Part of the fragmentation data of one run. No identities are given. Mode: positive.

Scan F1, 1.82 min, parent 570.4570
57.071 (1) | 88.117 (1) | 89.058 (2) | 133.086 (6) | 177.109 (2) | 221.133 (4) | 327.197 (3) | 371.226 (12) | 467.199 (3) | 511.132 (2) | 511.158 (4) | 511.339 (1) | 511.358 (1) | 512.374 (5) | 540.324 (2) | 553.411 (5) | 553.432 (27) | 570.454 (100)

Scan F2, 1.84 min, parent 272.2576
100.078 (8) | 237.225 (16) | 254.249 (100) | 255.240 (6) | 272.254 (72)

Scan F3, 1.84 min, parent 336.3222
88.109 (5) | 89.061 (15) | 102.126 (5) | 151.099 (29) | 233.081 (12) | 235.175 (48) | 235.187 (12) | 319.288 (100)

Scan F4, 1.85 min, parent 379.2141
154.934 (10) | 214.953 (21) | 214.961 (40) | 256.961 (4) | 257.002 (12) | 258.960 (6) | 318.998 (9) | 319.196 (100) | 379.211 (35)

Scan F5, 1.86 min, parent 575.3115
59.064 (12) | 515.116 (3) | 533.324 (2) | 575.317 (100)

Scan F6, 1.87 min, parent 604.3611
88.114 (15) | 413.305 (3) | 604.360 (100)

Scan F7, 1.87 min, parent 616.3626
100.113 (8) | 397.191 (6) | 498.153 (25) | 517.255 (7) | 534.346 (6) | 543.150 (5) | 557.160 (100) | 616.363 (85)

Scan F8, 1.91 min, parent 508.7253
83.085 (20) | 88.113 (21) | 88.123 (7) | 100.114 (94) | 184.066 (7) | 367.287 (100) | 491.281 (10) | 491.317 (14)

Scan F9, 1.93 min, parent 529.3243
86.098 (1) | 104.109 (7) | 327.287 (7) | 445.206 (7) | 492.348 (21) | 499.799 (3) | 529.331 (100)

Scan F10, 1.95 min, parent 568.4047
184.073 (15) | 492.347 (7) | 510.357 (100) | 568.410 (13)

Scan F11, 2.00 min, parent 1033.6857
457.289 (5) | 473.259 (7) | 510.362 (3) | 516.369 (10) | 532.336 (61) | 533.345 (5) | 613.465 (4) | 1024.734 (3) | 1025.716 (67) | 1026.719 (7) | 1033.696 (100)

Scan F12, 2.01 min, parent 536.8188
104.106 (28) | 236.993 (2) | 448.180 (9) | 477.280 (19) | 492.330 (39) | 492.348 (29) | 504.195 (10) | 507.239 (17) | 536.815 (100)

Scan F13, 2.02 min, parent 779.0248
456.275 (4) | 457.287 (21) | 473.261 (12) | 473.285 (4) | 516.361 (33) | 532.335 (100) | 533.349 (8) | 533.381 (6) | 779.021 (56)

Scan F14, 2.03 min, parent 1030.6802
104.105 (1) | 104.115 (1) | 492.346 (3) | 510.348 (2) | 510.371 (2) | 532.330 (13) | 927.347 (2) | 968.504 (1) | 999.531 (1) | 1000.550 (1) | 1019.689 (16) | 1019.759 (2) | 1027.401 (1) | 1030.687 (100)

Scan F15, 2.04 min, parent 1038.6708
104.108 (6) | 510.369 (1) | 532.327 (21) | 549.326 (4) | 976.528 (7) | 1007.505 (2) | 1038.678 (100)

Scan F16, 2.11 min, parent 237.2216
67.058 (6) | 69.072 (6) | 83.052 (6) | 83.089 (5) | 84.082 (11) | 87.045 (8) | 97.063 (9) | 98.976 (100) | 117.054 (5) | 149.137 (12) | 150.052 (6) | 158.997 (23) | 159.032 (48) | 159.065 (11) | 160.068 (11) | 163.153 (13) | 195.123 (17) | 195.915 (6) | 219.055 (20) | 219.087 (15) | 219.210 (22) | 237.221 (83)

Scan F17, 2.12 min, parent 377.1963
196.919 (4) | 256.964 (88) | 317.022 (5) | 317.191 (4) | 377.198 (100)

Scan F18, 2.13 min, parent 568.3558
125.000 (2) | 184.074 (44) | 492.345 (3) | 510.352 (26) | 568.360 (100)

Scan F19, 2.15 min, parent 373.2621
295.193 (100) | 296.916 (13) | 355.209 (5) | 356.202 (14) | 373.258 (43)

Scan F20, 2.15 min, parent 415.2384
295.195 (100) | 355.218 (12) | 355.247 (12)

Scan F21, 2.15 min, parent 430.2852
308.153 (5) | 310.170 (100) | 370.216 (24) | 370.238 (29) | 413.164 (25) | 430.283 (22)

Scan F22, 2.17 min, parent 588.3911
262.051 (7) | 468.163 (100)

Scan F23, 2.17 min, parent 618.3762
482.115 (12) | 531.265 (38) | 533.345 (100) | 557.439 (52) | 558.437 (63) | 618.371 (41) | 618.384 (34)

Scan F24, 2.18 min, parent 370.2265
73.030 (5) | 87.045 (14) | 249.899 (5) | 308.164 (22) | 310.167 (100) | 310.194 (8) | 311.164 (16) | 328.194 (17)

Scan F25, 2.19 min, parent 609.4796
104.104 (11) | 293.171 (21) | 295.197 (100) | 429.145 (6) | 429.163 (6) | 446.215 (20) | 453.174 (20) | 489.142 (28) | 493.266 (7) | 493.287 (21) | 549.227 (15) | 549.289 (28) | 549.306 (15) | 551.406 (7) | 551.438 (88) | 592.382 (53) | 609.483 (31)

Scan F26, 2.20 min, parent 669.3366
295.189 (5) | 295.206 (8) | 551.441 (23) | 557.149 (3) | 609.470 (6) | 609.481 (4) | 609.497 (7) | 616.179 (37) | 652.159 (7) | 669.342 (100)

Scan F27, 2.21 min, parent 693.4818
377.201 (6) | 573.417 (100) | 633.425 (79) | 651.429 (6)

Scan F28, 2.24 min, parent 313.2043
91.057 (40) | 149.023 (59) | 205.088 (26) | 240.153 (5) | 295.195 (100) | 313.206 (5)

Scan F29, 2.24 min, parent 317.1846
196.918 (24) | 196.941 (12) | 196.979 (27) | 256.961 (100)

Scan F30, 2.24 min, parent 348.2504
98.985 (13) | 174.995 (6) | 176.990 (6) | 177.002 (3) | 252.996 (15) | 255.000 (12) | 331.003 (40) | 348.251 (100)

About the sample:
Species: Homo sapiens
This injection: method: QTOF positive mode; treatment: one hour after acute exercise; material: subcutaneous adipose tissue
Project: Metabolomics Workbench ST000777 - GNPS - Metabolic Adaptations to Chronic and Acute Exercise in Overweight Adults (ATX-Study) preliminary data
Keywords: Metabolomics Workbench, ST000777, MS analysis
MassIVE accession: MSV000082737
